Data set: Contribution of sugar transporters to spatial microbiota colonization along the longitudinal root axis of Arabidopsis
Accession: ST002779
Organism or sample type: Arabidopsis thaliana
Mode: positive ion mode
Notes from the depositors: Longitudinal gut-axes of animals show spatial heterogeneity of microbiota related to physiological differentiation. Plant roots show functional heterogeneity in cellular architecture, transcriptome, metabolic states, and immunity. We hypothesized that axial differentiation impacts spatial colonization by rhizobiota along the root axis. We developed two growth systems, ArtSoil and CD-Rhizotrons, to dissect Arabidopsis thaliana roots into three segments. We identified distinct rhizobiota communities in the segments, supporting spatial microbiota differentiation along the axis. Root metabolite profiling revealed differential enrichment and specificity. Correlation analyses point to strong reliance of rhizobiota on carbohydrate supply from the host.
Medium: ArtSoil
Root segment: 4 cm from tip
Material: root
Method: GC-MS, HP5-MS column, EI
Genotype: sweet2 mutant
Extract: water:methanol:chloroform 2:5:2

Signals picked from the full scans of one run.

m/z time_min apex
343.0 19.96 3.4e3
139.0 19.96 3.0e3
464.2 19.96 2.9e3
304.1 19.96 2.9e3
83.0 19.96 2.8e3
234.0 19.96 2.7e3
99.0 19.96 2.6e3
270.0 19.96 2.6e3
167.0 19.96 2.5e3
275.1 19.96 2.5e3
185.0 19.96 2.4e3
256.0 19.96 2.3e3
277.1 19.96 2.3e3
417.1 19.96 1.9e3
327.9 19.96 1.8e3
374.1 19.96 1.7e3
154.1 19.96 1.7e3
250.9 19.96 1.6e3
290.0 19.96 1.6e3
61.0 19.96 1.6e3
174.0 19.96 1.4e3
125.0 19.96 1.3e3
140.0 19.96 1.3e3
182.0 19.96 1.2e3
379.1 19.96 1.1e3
393.1 19.96 1.0e3
503.1 19.96 8.9e3
369.1 19.96 6.2e3
89.0 19.96 5.5e3
115.0 19.96 5.5e3
265.1 19.96 5.4e3
307.1 19.96 5.2e3
175.0 19.96 5.0e3
303.1 19.96 5.0e3
436.2 19.96 4.6e3
327.0 19.96 4.5e3
401.0 19.96 4.5e3
289.1 19.96 4.3e3
505.1 19.96 3.6e3
181.0 19.96 3.3e3
